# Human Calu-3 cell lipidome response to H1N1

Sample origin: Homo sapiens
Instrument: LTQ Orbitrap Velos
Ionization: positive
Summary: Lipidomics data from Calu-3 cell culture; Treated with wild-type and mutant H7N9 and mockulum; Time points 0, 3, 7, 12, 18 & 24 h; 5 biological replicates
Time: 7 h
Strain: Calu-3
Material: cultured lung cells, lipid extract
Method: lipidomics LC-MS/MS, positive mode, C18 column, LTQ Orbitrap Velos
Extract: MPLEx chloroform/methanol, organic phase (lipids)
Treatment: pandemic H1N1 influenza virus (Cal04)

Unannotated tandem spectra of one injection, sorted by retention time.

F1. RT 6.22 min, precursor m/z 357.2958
<mz_array>87.1157 113.0852 115.0044 133.0221 193.1795 209.1296 227.0967 244.1587 245.1440 287.1853 297.0292 313.3563 339.1311 340.0923 341.0664</mz_array>
<intensity_array>25 47 292 201 25 28 156 43 999 94 39 23 342 73 94</intensity_array>

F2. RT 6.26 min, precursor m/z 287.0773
<mz_array>147.0753 161.1658 167.1714 171.8844 177.0330 177.8481 213.1600 217.1781 225.0637 227.1262 228.1294 229.0999 241.1951 243.2059 251.1375 255.2310 259.2556 269.2304</mz_array>
<intensity_array>46 31 34 30 999 25 36 410 36 77 34 52 36 37 31 26 55 307</intensity_array>

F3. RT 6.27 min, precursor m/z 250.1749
<mz_array>95.0477 120.9800 138.9905 152.1046 153.0679 164.9185 175.0136 192.0255 204.1351 223.9736 227.9224 232.0724 232.1278 232.1650 233.0334 237.9179 241.9841 250.1745</mz_array>
<intensity_array>21 13 21 22 69 12 18 14 22 49 131 23 15 11 51 43 183 999</intensity_array>

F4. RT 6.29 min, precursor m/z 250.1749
<mz_array>104.9055 120.1399 127.0413 150.1007 152.1011 175.1598 176.0577 187.2057 192.9850 194.1332 204.2033 205.8550 208.2154 208.9888 209.8720 232.1552 233.0997 237.8319</mz_array>
<intensity_array>159 180 95 250 69 369 104 83 122 84 187 65 223 256 112 999 782 117</intensity_array>

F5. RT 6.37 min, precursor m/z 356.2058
<mz_array>127.0850 152.1050 154.0953 168.0744 204.0506 206.1622 238.1517 250.1516 267.9645 286.1279 316.8542 320.2287 356.2054</mz_array>
<intensity_array>129 145 21 44 57 36 59 502 30 999 79 21 324</intensity_array>

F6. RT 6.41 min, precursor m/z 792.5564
<mz_array>345.3412 411.2749 604.8593 605.7216 606.6131 607.7653 662.6388 674.5051 687.6475 705.6354 707.1324 710.2954 734.9226 761.2212 761.8420 772.4495 774.5815 775.7380</mz_array>
<intensity_array>79 54 49 66 227 999 67 57 67 198 63 63 55 94 64 66 129 249</intensity_array>

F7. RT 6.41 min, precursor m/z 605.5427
<mz_array>93.0685 95.0844 97.0999 107.0841 109.0998 111.0799 111.1153 121.0996 123.1150 135.1149 137.1305 149.1301 153.1257 155.0408 163.1471 265.2509 493.1070 605.5458</mz_array>
<intensity_array>110 999 413 144 582 49 222 397 247 356 124 163 59 48 72 75 107 105</intensity_array>

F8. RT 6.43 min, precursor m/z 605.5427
<mz_array>247.2602 265.2448 341.2897 493.2073 533.2700 543.0994 545.1298 546.0820 547.1918 564.1684 565.1355 569.5566 570.5026 573.2775 579.0769 587.0764 588.1485 596.5602</mz_array>
<intensity_array>238 930 266 373 222 242 452 596 960 360 407 230 482 267 275 999 641 214</intensity_array>

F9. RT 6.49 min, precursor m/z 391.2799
<mz_array>149.0212 167.0315 211.0720</mz_array>
<intensity_array>999 125 120</intensity_array>

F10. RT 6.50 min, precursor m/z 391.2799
<mz_array>71.0858 113.0587 148.9189 166.9615 261.0292 279.0787 373.2035 374.1495</mz_array>
<intensity_array>86 283 873 189 303 999 54 66</intensity_array>

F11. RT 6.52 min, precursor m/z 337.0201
<mz_array>83.0846 151.0372 163.0421 175.0162 185.0734 187.1001 203.2459 237.0500 244.1304 277.2043 291.3373 293.1910 301.2564 306.9914 319.2047 320.2662 327.6512 328.9514</mz_array>
<intensity_array>53 60 126 78 62 59 96 66 66 117 101 97 53 101 999 140 70 54</intensity_array>

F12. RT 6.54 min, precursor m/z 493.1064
<mz_array>366.1467 405.2961 406.2171 408.0552 417.4936 433.0670 435.3605 448.1573 448.9815 454.8895 456.8375 461.9762 473.3509 474.4054 475.1044 476.1960 484.1406 484.8965</mz_array>
<intensity_array>109 146 152 200 152 428 142 197 124 102 188 119 128 126 999 421 253 424</intensity_array>

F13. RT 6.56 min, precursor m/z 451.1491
<mz_array>165.0292 175.0133 231.0750 260.9873 262.9926 313.1134 321.0232 331.1257 338.0210 339.0233 369.1760 377.0858 387.1873 394.0846 395.0919 411.7812 433.1477 451.1523</mz_array>
<intensity_array>195 69 81 56 95 69 57 999 138 321 66 366 400 151 889 57 441 296</intensity_array>

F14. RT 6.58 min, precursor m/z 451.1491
<mz_array>331.0176 387.1618 391.0493 393.0374 394.0568 395.0447 433.1118</mz_array>
<intensity_array>29 206 47 21 180 999 220</intensity_array>

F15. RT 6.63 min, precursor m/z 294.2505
<mz_array>113.0694 142.0956 154.0954 195.1464 224.1726 277.0738 294.2503</mz_array>
<intensity_array>40 104 999 519 298 51 583</intensity_array>

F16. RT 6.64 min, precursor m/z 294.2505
<mz_array>142.0820 154.1109 195.1145 212.2068 224.1445 225.1597 238.1230 258.3226 276.2127 277.1657</mz_array>
<intensity_array>30 242 67 33 999 32 23 21 102 58</intensity_array>

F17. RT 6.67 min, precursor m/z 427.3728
<mz_array>101.0585 103.0183 109.0069 111.0427 129.0530 136.0597 147.0630 185.9915 192.2082 223.9661 269.2041 318.8517 336.9998 384.0662</mz_array>
<intensity_array>529 22 23 999 597 67 46 24 27 22 38 26 22 23</intensity_array>

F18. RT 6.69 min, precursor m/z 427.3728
<mz_array>111.0850 128.9527 269.1492 287.1407 369.2220 409.2110 410.2384</mz_array>
<intensity_array>36 117 999 265 21 47 67</intensity_array>

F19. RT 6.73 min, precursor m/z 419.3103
<mz_array>127.0815 149.0229 167.0543 275.0722 293.1805 297.1653 359.0857 361.1271 375.7448 383.2373 384.2671 387.3051 391.8138 392.6758 401.2621 402.2499 403.1025 411.0836</mz_array>
<intensity_array>478 104 38 999 471 50 43 79 38 59 86 39 42 33 208 125 33 48</intensity_array>

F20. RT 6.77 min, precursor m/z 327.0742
<mz_array>175.0059 209.1947 211.2052 215.0788 239.2657 250.9774 253.2377 266.1222 267.0134 268.2590 281.3456 284.2015 300.9475 309.2744 327.0694</mz_array>
<intensity_array>96 22 22 24 29 999 66 31 47 25 20 38 20 268 195</intensity_array>

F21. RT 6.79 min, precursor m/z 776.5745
<mz_array>326.1462 335.1605 462.1187 492.1645 519.2463 555.3682 577.7605 591.6699 611.4136 636.2190 678.5845 680.1455 694.6031 716.8220 732.7106 757.8313 758.7258 759.8354</mz_array>
<intensity_array>23 38 28 57 34 41 22 999 23 70 79 29 39 107 23 28 102 57</intensity_array>

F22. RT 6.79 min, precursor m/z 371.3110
<mz_array>101.0584 111.0426 116.9665 129.0530 133.0839 138.9905 147.0629 195.0333 268.2599 268.9460 285.0061 310.9929 315.1321 329.0025 329.0815 353.0339 355.0651 361.9552</mz_array>
<intensity_array>233 501 109 598 63 74 113 999 516 49 182 80 42 71 39 40 229 95</intensity_array>

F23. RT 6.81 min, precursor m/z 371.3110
<mz_array>111.0336 128.9785 147.0359 241.1843 259.1345 268.2751 283.1397 312.1860 313.2813 315.1756 328.9975 353.1901 354.2398 355.0340</mz_array>
<intensity_array>32 230 240 225 999 147 41 28 49 24 79 107 63 452</intensity_array>

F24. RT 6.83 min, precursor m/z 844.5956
<mz_array>207.8664 440.3178 562.2383 564.3488 659.5892 719.5778 728.5582 741.4680 746.6577 757.6891 781.4519 784.5535 802.1051 804.8433 809.1796 814.0842 826.4949 827.4655</mz_array>
<intensity_array>32 27 42 55 999 29 38 52 142 68 30 31 34 46 45 28 106 32</intensity_array>

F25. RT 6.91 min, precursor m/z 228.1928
<mz_array>109.1385 151.1211 175.1866 193.1227 210.1972 211.1328</mz_array>
<intensity_array>21 23 351 789 128 999</intensity_array>

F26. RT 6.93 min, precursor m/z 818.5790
<mz_array>392.3541 414.2434 579.2295 585.0575 598.3568 605.6530 633.6932 634.6392 720.6411 731.4875 747.4591 750.1224 760.8986 792.8759 800.6580 801.6243</mz_array>
<intensity_array>20 21 21 41 21 48 999 43 35 55 45 20 25 28 119 75</intensity_array>

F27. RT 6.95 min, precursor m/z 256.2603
<mz_array>134.1124 136.0559 142.1623 185.0897 192.1122 193.1908 196.1031 197.0594 214.0501 215.0491 220.2602 221.2412 224.1952 228.1694 238.2015 239.1613 240.0423 244.0823</mz_array>
<intensity_array>26 27 29 48 53 41 92 142 58 108 150 54 180 119 999 357 72 31</intensity_array>

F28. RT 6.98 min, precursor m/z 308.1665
<mz_array>152.1045 168.0745 224.9757 229.9203 238.0763 239.9162 266.9854 267.9354 277.9298 290.1702 290.2082</mz_array>
<intensity_array>26 25 118 81 999 22 134 137 24 38 24</intensity_array>

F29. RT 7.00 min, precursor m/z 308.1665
<mz_array>57.0824 99.0764 108.9231 116.9848 171.9839 198.1536 207.0786 215.9450 238.0838 245.8894 247.0181 250.2541 259.9773 262.2866 267.0220 278.3476 290.1302 291.1618</mz_array>
<intensity_array>52 51 37 44 45 35 35 37 999 61 41 47 73 41 165 73 333 235</intensity_array>

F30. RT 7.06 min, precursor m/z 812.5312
<mz_array>207.9081 324.6567 441.2011 454.4251 508.5459 546.3689 581.4604 605.7052 627.6475 645.7672 711.9017 714.6255 725.5542 727.7827 779.6409 794.7844 795.5901 812.5424</mz_array>
<intensity_array>764 35 29 42 29 53 45 993 720 51 31 630 999 128 34 50 66 97</intensity_array>

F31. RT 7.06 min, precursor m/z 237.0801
<mz_array>105.0322 116.9665 117.0684 131.0474 134.9767 152.9870 191.0827 195.0332 209.0930 219.0771 227.9221</mz_array>
<intensity_array>26 999 24 22 112 29 125 716 80 32 44</intensity_array>

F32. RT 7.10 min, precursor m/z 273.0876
<mz_array>101.0776 112.9984 116.9664 147.0183 149.0346 161.0339 165.0285 170.0000 177.0274 179.0444 181.2179 212.1977 231.9172 244.9949 255.1339 255.1708 273.0871</mz_array>
<intensity_array>5 11 44 23 9 159 15 8 8 55 5 49 9 13 10 32 999</intensity_array>

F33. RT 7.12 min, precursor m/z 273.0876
<mz_array>151.1797 157.1589 159.1593 160.1965 161.0654 179.1182 183.0058 189.0928 197.2354 199.0350 212.2667 213.1160 215.0185 227.2656 229.1825 245.1411 255.1199 256.2419</mz_array>
<intensity_array>117 53 99 60 542 168 131 59 93 106 671 53 125 60 169 160 999 201</intensity_array>

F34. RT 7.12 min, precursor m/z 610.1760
<mz_array>149.0427 167.0527 221.0811 225.0386 233.8976 239.0920 266.9956 281.0473 281.7621 285.0057 299.0575 326.9614 344.9719 355.0650 400.9783 415.0340 418.9908 581.2050</mz_array>
<intensity_array>458 69 710 94 28 209 143 360 30 890 352 31 142 999 222 83 107 35</intensity_array>

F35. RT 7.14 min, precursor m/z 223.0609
<mz_array>105.0322 117.0681 121.1000 135.1150 145.0628 164.9554 187.1457 195.0773 196.9299 205.0982 205.1558 207.0294 209.0087 223.0607</mz_array>
<intensity_array>419 16 11 11 55 70 12 12 11 34 28 519 280 999</intensity_array>

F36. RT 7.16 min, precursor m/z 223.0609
<mz_array>161.1990 163.1405 177.1231 187.1038 205.0887 207.0168 208.9681</mz_array>
<intensity_array>22 41 121 47 173 999 62</intensity_array>

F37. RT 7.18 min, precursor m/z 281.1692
<mz_array>95.0840 104.9908 105.0323 107.0845 109.0997 123.1154 147.0787 169.0455 171.1103 182.1149 219.1137 221.0952 245.0939 249.0637 263.1045 263.1555 263.1952 281.1685</mz_array>
<intensity_array>11 20 53 7 14 8 11 13 10 102 8 7 11 11 13 12 14 999</intensity_array>

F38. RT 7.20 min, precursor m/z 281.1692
<mz_array>150.0658 155.0883 175.1551 179.1645 183.1053 199.1959 207.1265 220.1523 221.1706 222.9619 235.1147 237.1357 239.2001 245.2114 249.0667 253.1264 263.1385 264.0624</mz_array>
<intensity_array>23 39 43 23 49 32 70 23 76 62 104 38 69 119 130 145 999 168</intensity_array>

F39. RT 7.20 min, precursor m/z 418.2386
<mz_array>101.0586 111.0426 129.0529 147.0634 183.0990 201.1092 255.1553 311.1444 329.1550 383.2003 401.2112</mz_array>
<intensity_array>54 212 259 34 187 999 81 70 164 38 389</intensity_array>

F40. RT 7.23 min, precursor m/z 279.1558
<mz_array>95.0847 105.0322 109.0999 121.0991 123.0789 123.1150 135.1142 137.1289 149.0212 149.1292 151.1456 179.0336 197.1264 201.0440 243.2054 255.9111 261.1801 261.2165</mz_array>
<intensity_array>300 260 383 223 146 144 152 207 999 157 196 200 260 172 191 233 351 459</intensity_array>

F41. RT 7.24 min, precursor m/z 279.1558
<mz_array>145.1021 149.0239 155.1434 167.0401 173.0915 195.1812 204.9679 207.0392 219.0306 221.1037 233.2865 235.0008 237.0479 243.2313 247.2674 251.1934 261.1151 262.0775</mz_array>
<intensity_array>54 286 33 88 34 61 999 39 263 54 45 43 73 115 53 124 726 41</intensity_array>

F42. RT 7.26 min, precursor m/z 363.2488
<mz_array>148.9602 245.9164 247.1441 265.1177 289.0918 303.0963 317.1284 321.2722 327.2053 345.1762 346.1288</mz_array>
<intensity_array>250 44 999 204 25 83 39 25 48 262 35</intensity_array>

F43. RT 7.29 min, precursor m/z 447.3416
<mz_array>141.1833 149.0404 166.9773 259.3217 289.2274 307.2130 317.1266 343.1233 364.9864 383.9939 385.1202 387.0660 402.1602 402.9576 405.7256 429.2607 430.2151 431.1253</mz_array>
<intensity_array>550 84 108 70 598 680 80 198 74 130 78 304 195 98 94 515 496 999</intensity_array>

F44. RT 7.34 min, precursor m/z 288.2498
<mz_array>106.0849 177.0648 178.0684 227.1972 265.9373 270.2389 288.2495</mz_array>
<intensity_array>999 47 139 335 24 43 142</intensity_array>

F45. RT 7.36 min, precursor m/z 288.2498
<mz_array>88.1043 106.0203 178.0204 200.9670 226.1711 227.2120 228.1047 246.2508 253.0900 270.1960 271.0731</mz_array>
<intensity_array>140 999 29 40 45 420 35 26 66 356 73</intensity_array>

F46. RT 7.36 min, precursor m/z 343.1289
<mz_array>98.9830 101.0948 105.0322 124.9983 138.9905 143.0084 169.0240 175.1100 187.0342 199.0701 229.9226 240.2290 243.0959 247.0720 265.9375 287.0640 320.8507 343.1266</mz_array>
<intensity_array>434 127 599 225 137 999 72 110 119 277 69 446 691 72 115 163 180 303</intensity_array>

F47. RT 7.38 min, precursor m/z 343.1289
<mz_array>105.0553 199.1023 221.0204 225.1140 231.1088 243.0750 269.2077 283.1232 287.0428 297.1951 299.2028 325.1364 326.2326</mz_array>
<intensity_array>45 26 87 44 45 999 22 21 33 21 104 298 26</intensity_array>

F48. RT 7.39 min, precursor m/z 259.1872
<mz_array>100.9053 105.0323 105.8939 135.1146 140.1409 141.8293 161.0328 171.1149 175.1093 198.1821 203.0588 213.1256 216.9578 217.8817 231.9187 241.1173 241.1527</mz_array>
<intensity_array>120 217 104 92 114 103 176 106 176 999 717 135 116 103 198 208 236</intensity_array>

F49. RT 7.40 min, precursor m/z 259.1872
<mz_array>129.1066 147.1196 168.9998 173.1632 199.1648 199.7726 201.2397 203.1963 213.0584 215.0487 217.2456 217.9240 227.1345 229.2190 231.2326 232.0283 241.1020 242.1537</mz_array>
<intensity_array>147 327 71 58 47 69 73 116 75 70 137 55 87 75 108 66 999 89</intensity_array>

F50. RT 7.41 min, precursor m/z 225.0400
<mz_array>93.0690 95.0846 105.0322 109.0635 109.1001 121.0631 123.1153 137.0943 147.0421 165.0522 166.0560 166.9550 197.0927 207.0775 207.1464 207.1700 209.0254 211.0053</mz_array>
<intensity_array>77 89 999 53 104 87 73 56 170 260 61 382 199 229 85 97 372 254</intensity_array>

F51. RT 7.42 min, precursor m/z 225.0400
<mz_array>95.0619 105.0119 121.1055 135.1260 142.8227 149.0205 151.0438 153.0250 155.1500 179.1323 182.1795 183.1622 189.2378 197.2084 207.1149 208.0247 208.9666</mz_array>
<intensity_array>36 92 40 47 40 37 22 22 31 186 30 34 337 25 999 66 457</intensity_array>

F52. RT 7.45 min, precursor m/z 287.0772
<mz_array>173.0878 177.1211 185.1884 189.0172 205.1248 217.1090 225.0300 227.2122 228.2305 229.0760 241.1115 244.2569 245.2608 245.9781 251.1312 268.1744 269.1595 270.2042</mz_array>
<intensity_array>21 999 29 29 63 48 42 65 27 30 25 46 23 59 119 23 185 51</intensity_array>

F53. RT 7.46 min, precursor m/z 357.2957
<mz_array>105.0322 115.0375 136.0736 185.0097 227.9218 237.9173 263.0752 267.9641 268.9664 276.8128 287.0030 297.1338 298.8441 315.1422 316.8538 317.8549 326.8491 339.0093</mz_array>
<intensity_array>34 216 20 28 138 41 23 318 22 21 63 48 41 45 999 59 325 30</intensity_array>

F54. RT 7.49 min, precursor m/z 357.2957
<mz_array>113.1316 114.9904 132.9619 227.1347 243.8835 245.1479 257.2812 269.2935 273.0745 283.2831 297.1322 297.9813 311.2636 313.0917 317.1498 339.1137 340.2286 341.0650</mz_array>
<intensity_array>85 362 232 229 20 999 23 21 20 24 101 36 39 35 20 250 135 154</intensity_array>

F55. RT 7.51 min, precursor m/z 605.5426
<mz_array>93.0688 95.0843 97.0999 107.0843 109.0997 111.1153 121.0994 123.1151 135.1149 137.1306 149.1302 151.1455 153.1245 163.1457 247.2380 265.2486 267.2652 605.5414</mz_array>
<intensity_array>85 587 303 55 436 162 253 173 278 89 116 50 39 56 104 240 72 999</intensity_array>

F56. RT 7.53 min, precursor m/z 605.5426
<mz_array>265.3269 321.3485 415.4498 460.0883 465.3066 494.2894 519.5242 528.7432 545.1776 547.3316 556.2574 560.2789 561.1365 569.8149 582.7528 587.5046 588.4218 596.5269</mz_array>
<intensity_array>999 233 176 268 299 311 403 226 256 356 266 355 359 269 240 550 758 522</intensity_array>

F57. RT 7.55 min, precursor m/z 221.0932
<mz_array>105.0042 111.0962 112.9468 119.1588 135.0836 137.0438 139.1056 142.8958 151.0340 159.2055 160.9591 163.0866 165.0571 175.1054 179.9163 185.0049 193.0584 203.1121</mz_array>
<intensity_array>185 46 54 56 70 86 85 41 88 75 113 153 188 293 150 76 192 999</intensity_array>

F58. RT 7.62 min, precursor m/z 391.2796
<mz_array>71.0776 113.0835 148.9354 166.9462 261.0630 279.0848 373.1698</mz_array>
<intensity_array>63 269 783 185 258 999 47</intensity_array>

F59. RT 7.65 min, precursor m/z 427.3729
<mz_array>101.0584 106.8593 111.0426 128.9517 129.0529 136.0597 141.1608 145.1059 147.0635 224.9817 253.1053 255.0544 269.2077 281.2076 295.1503 318.8503</mz_array>
<intensity_array>620 30 999 35 570 58 25 24 45 22 23 28 43 22 29 60</intensity_array>

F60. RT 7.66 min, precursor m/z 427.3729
<mz_array>111.0202 128.9642 269.1155 287.1708 409.1017 410.1995</mz_array>
<intensity_array>44 127 999 235 50 57</intensity_array>

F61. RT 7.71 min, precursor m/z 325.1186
<mz_array>91.0534 100.1108 105.0322 180.1725 205.0982 208.1666 226.1767 233.1614 265.0007 265.9852 278.8100 288.8046 301.8252 308.2542 316.8542 325.1194</mz_array>
<intensity_array>25 145 999 36 55 680 593 76 59 125 64 29 37 510 34 154</intensity_array>

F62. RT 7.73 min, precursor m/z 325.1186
<mz_array>105.0741 145.0539 205.1353 207.1898 208.1575 219.1603 225.2690 226.2345 233.2370 265.0455 267.3202 279.1287 289.1447 293.1077 297.2976 307.2154 308.3086</mz_array>
<intensity_array>422 20 119 20 100 25 22 115 22 46 36 51 32 46 45 311 999</intensity_array>

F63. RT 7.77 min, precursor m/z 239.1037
<mz_array>89.0668 105.0263 133.0921 155.0589 161.0108 161.9306 165.0974 177.1584 179.0025 181.0558 182.9513 183.8040 193.1081 195.2035 197.1088 203.1847 221.1432 222.9958</mz_array>
<intensity_array>36 168 215 34 613 33 51 99 35 40 27 35 149 58 111 122 999 49</intensity_array>

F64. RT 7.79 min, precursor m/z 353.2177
<mz_array>162.0957 244.2306 279.1996 294.1136 295.2114 307.1955 311.1276 317.2903 322.2393 325.2748 335.1998 336.2582</mz_array>
<intensity_array>996 238 30 48 38 32 24 54 57 25 999 69</intensity_array>

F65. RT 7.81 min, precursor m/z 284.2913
<mz_array>98.1154 178.1736 186.9259 207.1816 222.0661 222.9460 224.2149 225.0806 227.2370 239.1383 239.9450 248.2544 252.2545 256.1579 265.2995 266.2268 267.2412 268.1072</mz_array>
<intensity_array>153 128 72 70 59 86 89 66 52 264 71 325 614 79 86 999 457 173</intensity_array>

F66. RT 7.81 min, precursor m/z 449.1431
<mz_array>113.0582 114.0618 128.9515 173.9977 179.0309 181.0316 228.8704 260.9882 320.8499 337.0194 353.2698 358.8950 359.8962 360.8904 393.0809 408.7864 409.7810 449.1413</mz_array>
<intensity_array>504 149 68 58 104 84 64 112 93 353 65 199 90 237 999 101 711 278</intensity_array>

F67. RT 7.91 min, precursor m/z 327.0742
<mz_array>175.0719 177.1212 207.1348 217.1237 221.2573 250.9312 253.2999 267.1134 269.2216 281.2242 282.2666 283.2040 300.9193 309.2450 310.1453</mz_array>
<intensity_array>128 25 24 21 25 999 34 138 129 42 27 22 20 226 39</intensity_array>

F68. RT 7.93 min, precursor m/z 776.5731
<mz_array>177.2156 438.1449 491.1960 512.3043 562.0304 590.2200 591.7296 601.2583 604.3223 607.4623 629.4191 631.0788 642.3870 647.3209 674.9709 733.1360 758.3829 759.6355</mz_array>
<intensity_array>67 52 57 62 48 72 999 45 55 63 69 64 89 104 45 70 257 172</intensity_array>

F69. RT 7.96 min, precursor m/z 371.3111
<mz_array>101.0583 111.0425 116.9664 129.0528 133.0840 138.9907 147.0626 149.0430 195.0331 268.2596 268.9464 269.1261 285.0051 310.9913 329.0028 355.0645 361.9582 371.3138</mz_array>
<intensity_array>155 394 227 413 48 67 70 60 999 434 96 239 169 90 61 137 88 50</intensity_array>

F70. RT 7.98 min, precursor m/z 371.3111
<mz_array>111.0789 128.9326 146.9680 241.0615 259.1188 268.2379 269.1294 283.1203 311.0742 329.0253 339.2372 353.1395 354.0825 355.0613</mz_array>
<intensity_array>27 215 271 270 999 182 72 22 31 92 23 109 54 555</intensity_array>

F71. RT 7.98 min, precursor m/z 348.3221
<mz_array>91.0531 119.0840 136.0598 228.2292 256.2599 348.3212</mz_array>
<intensity_array>116 87 85 21 205 999</intensity_array>

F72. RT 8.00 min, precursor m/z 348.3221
<mz_array>119.0562 136.0822 230.2188 249.2632 256.2863 263.0175 273.1056 275.0189 285.1924 288.0944 289.2304 290.3166 302.1055 305.0941 313.2005 330.3788 331.1695 340.0675</mz_array>
<intensity_array>350 903 444 268 587 199 168 119 153 438 145 161 167 198 297 536 999 463</intensity_array>

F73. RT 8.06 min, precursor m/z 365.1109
<mz_array>151.1060 165.0044 203.1750 247.3082 248.1815 249.1536 302.0796 305.0371 306.9843 319.2618 320.3174 321.0304 329.1718 333.2687 334.9858 347.1393 348.1183 365.1099</mz_array>
<intensity_array>45 55 46 93 77 77 58 190 171 92 69 83 82 70 91 960 143 999</intensity_array>

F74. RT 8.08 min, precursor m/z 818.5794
<mz_array>421.2428 534.3655 553.3777 580.6069 633.6161 653.3360 683.4751 719.5447 721.5710 729.4847 731.6682 774.7494 780.6379 783.3666 800.6465 802.4830 806.4230 818.5715</mz_array>
<intensity_array>116 39 55 38 999 111 35 50 39 130 151 74 74 976 227 41 60 103</intensity_array>
